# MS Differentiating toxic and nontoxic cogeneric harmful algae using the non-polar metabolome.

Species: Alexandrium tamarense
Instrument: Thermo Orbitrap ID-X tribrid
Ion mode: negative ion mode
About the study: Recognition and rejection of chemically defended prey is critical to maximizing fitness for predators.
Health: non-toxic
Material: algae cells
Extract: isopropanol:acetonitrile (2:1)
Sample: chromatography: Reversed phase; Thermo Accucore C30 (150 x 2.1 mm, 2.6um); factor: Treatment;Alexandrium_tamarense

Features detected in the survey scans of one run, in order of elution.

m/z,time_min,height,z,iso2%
533.043,6.51,9.0e4,-,-
213.015,6.51,8.6e4,-,-
621.518,6.52,1.9e5,1,-
1331.847,6.52,1.7e5,1,-
715.573,6.52,1.6e5,-,-
259.002,6.52,1.5e5,-,-
1006.713,6.52,1.4e5,1,-
1152.717,6.52,1.3e5,1,-
955.545,6.52,1.2e5,1,-
337.029,6.52,1.1e5,-,-
709.543,6.52,1.1e5,1,-
226.995,6.52,9.4e4,-,-
581.022,6.52,8.6e4,2,-
877.608,6.53,4.7e5,1,-
596.562,6.53,1.5e5,-,-
241.011,6.53,1.0e5,-,-
1482.898,6.53,8.6e4,-,-
299.099,6.54,4.8e5,1,-
623.573,6.54,2.7e5,1,-
1031.608,6.54,1.1e5,1,-
1281.832,6.54,1.1e5,1,-
479.091,6.54,9.8e4,-,-
369.035,6.54,8.3e4,-,-
961.638,6.54,3.6e5,1,-
345.104,6.54,2.5e5,-,-
291.008,6.54,1.7e5,-,-
675.666,6.54,1.5e5,1,-
907.602,6.54,1.5e5,1,-
351.008,6.54,1.1e5,-,-
533.006,6.54,8.3e4,-,-
511.041,6.54,8.2e4,-,-
925.693,6.55,4.8e5,1,-
1395.348,6.55,3.3e5,1,-
1031.788,6.55,1.5e5,1,-
1400.344,6.55,1.5e5,1,-
737.594,6.55,1.4e5,1,-
720.535,6.55,1.0e5,-,-
356.998,6.55,8.3e4,-,-
1017.501,6.56,5.5e5,1,39
1125.729,6.56,4.7e5,1,28
1020.608,6.56,2.7e5,1,-
1268.808,6.56,2.2e5,1,-
401.005,6.56,1.1e5,-,-
1165.718,6.57,5.1e5,1,33
876.380,6.57,1.8e5,1,-
1358.747,6.57,1.6e5,1,43
1131.820,6.57,1.6e5,1,37
1049.697,6.57,1.1e5,1,-
331.002,6.57,8.9e4,-,-
1233.706,6.58,1.1e5,1,-
399.009,6.58,1.0e5,-,-
943.464,6.58,1.0e5,1,-
942.705,6.58,8.5e4,-,-
607.021,6.58,8.2e4,-,-
250.995,6.59,1.2e5,-,-
1237.767,6.59,1.0e5,-,-
473.005,6.60,1.0e5,-,-
1071.715,6.62,4.5e5,1,-
1039.602,6.62,1.8e5,-,-
953.529,6.62,1.7e5,-,-
955.581,6.62,8.4e4,-,-
1175.745,6.63,4.1e5,1,33
1023.715,6.63,3.1e5,1,-
930.705,6.63,1.8e5,1,-
1240.920,6.63,1.7e5,1,34
159.975,6.63,1.6e5,-,-
1085.644,6.63,1.6e5,1,-
1061.450,6.63,1.5e5,1,96
1025.698,6.63,1.4e5,1,-
467.448,6.63,1.2e5,-,-
415.021,6.63,1.1e5,-,-
1324.766,6.63,9.6e4,1,-
988.493,6.63,9.4e4,-,-
449.007,6.63,9.0e4,-,-
987.491,6.63,9.0e4,-,-
348.992,6.63,8.8e4,-,-
1052.492,6.63,8.7e4,-,-
969.524,6.64,2.6e5,1,22
1025.587,6.64,2.1e5,1,-
170.833,6.64,1.9e5,-,-
1294.909,6.64,1.8e5,1,35
1029.071,6.64,1.2e5,-,-
1021.592,6.64,1.2e5,-,-
168.836,6.64,9.6e4,-,-
1483.944,6.64,9.4e4,1,88
1197.526,6.64,9.2e4,-,-
463.023,6.64,8.8e4,-,-
1169.919,6.65,3.8e5,1,34
1202.652,6.65,2.2e5,1,-
1437.886,6.65,2.0e5,1,-
1451.902,6.65,1.9e5,1,-
954.532,6.65,1.4e5,-,-
231.932,6.65,1.3e5,-,-
172.830,6.65,1.1e5,-,-
1038.626,6.65,1.1e5,-,-
1719.977,6.65,1.1e5,-,-
1281.832,6.65,1.1e5,1,-
983.540,6.65,1.0e5,1,-
595.022,6.65,1.0e5,-,-
674.886,6.66,4.2e5,2,-
825.662,6.66,3.7e5,1,-
1672.136,6.66,1.3e5,1,56
879.492,6.66,1.1e5,-,-
880.495,6.66,9.6e4,-,-
1028.606,6.66,9.6e4,1,-
1270.813,6.66,8.8e4,-,-
1073.731,6.66,5.2e5,1,-
1211.689,6.66,1.5e5,1,-
1232.842,6.66,9.0e4,1,-
513.020,6.66,8.4e4,-,-
1079.714,6.67,3.8e5,1,-
173.435,6.68,1.5e5,-,-
481.013,6.68,8.3e4,-,-
197.808,6.69,3.6e5,-,-
1469.367,6.69,2.7e5,-,-
799.646,6.69,2.5e5,1,-
1049.731,6.69,2.5e5,1,-
973.735,6.69,1.3e5,1,-
1052.743,6.69,9.5e4,-,-
377.004,6.69,9.0e4,-,-
593.042,6.69,8.8e4,-,-
1470.369,6.70,4.4e5,1,82
975.682,6.70,3.4e5,1,-
1319.842,6.70,1.8e5,1,-
844.594,6.70,1.3e5,-,-
1476.828,6.70,1.1e5,1,-
367.003,6.70,8.4e4,-,-
1987.436,6.71,2.9e5,1,-
1182.826,6.73,3.0e5,1,26
946.692,6.74,4.7e5,1,26
896.682,6.74,1.3e5,1,-
276.992,6.74,1.2e5,-,-
797.609,6.74,1.1e5,1,-
615.045,6.74,9.5e4,-,-
705.576,6.75,3.9e5,1,-
1045.805,6.75,3.1e5,1,22
975.533,6.75,2.2e5,-,-
1937.433,6.75,1.6e5,1,-
845.598,6.75,8.6e4,-,-
1003.713,6.76,4.4e5,1,21
903.636,6.76,2.3e5,1,-
1029.538,6.76,1.6e5,1,41
856.689,6.76,1.6e5,1,-
1092.696,6.76,1.2e5,1,-
1409.895,6.77,4.6e5,1,47
720.371,6.77,2.0e5,-,-
1245.826,6.77,1.9e5,1,33
1988.473,6.77,1.4e5,1,-
801.662,6.77,1.3e5,1,-
1143.734,6.78,2.2e5,1,-
1101.762,6.78,2.8e5,1,37
1359.879,6.78,1.4e5,1,-
1145.794,6.78,1.1e5,1,-
1227.809,6.79,2.4e5,1,29
1543.386,6.79,2.4e5,1,-
1059.820,6.80,5.0e5,1,22
384.994,6.80,8.9e4,-,-
959.740,6.81,1.3e5,-,-
958.738,6.81,1.1e5,-,-
955.740,6.82,1.9e5,-,-
1161.739,6.82,1.8e5,1,-
925.570,6.82,1.6e5,1,-
1091.480,6.82,1.1e5,-,-
399.009,6.82,8.8e4,-,-
803.677,6.83,3.0e5,1,-
1006.759,6.83,2.2e5,-,-
1157.752,6.84,2.3e5,1,-
1005.756,6.84,1.9e5,-,-
1056.773,6.84,1.8e5,1,-
173.435,6.84,1.3e5,-,-
1261.737,6.84,1.2e5,1,-
1723.304,6.84,1.1e5,-,-
1219.766,6.84,1.1e5,1,-
1093.719,6.85,2.8e5,1,-
231.932,6.85,2.2e5,-,-
1292.067,6.85,1.2e5,-,-
467.448,6.85,1.2e5,-,-
1266.069,6.85,1.1e5,-,-
495.479,6.85,1.1e5,-,-
957.683,6.85,1.0e5,1,-
970.527,6.85,1.0e5,-,-
453.432,6.85,9.5e4,-,-
717.713,6.85,8.7e4,1,-
537.527,6.85,8.6e4,-,-
445.032,6.85,8.3e4,-,-
607.578,6.86,4.0e5,1,-
1183.768,6.86,3.7e5,1,45
1349.826,6.86,2.2e5,1,33
509.495,6.86,1.2e5,-,-
523.511,6.86,1.2e5,-,-
481.463,6.86,1.0e5,-,-
1617.406,6.87,2.2e5,1,-
1119.734,6.87,1.1e5,-,-
349.012,6.87,9.4e4,-,-
1171.732,6.87,9.1e4,1,-
917.652,6.88,2.7e5,1,-
236.106,6.88,8.2e4,-,-
1129.784,6.89,3.8e5,1,-
1129.760,6.89,2.0e5,1,-
1222.857,6.89,1.7e5,1,-
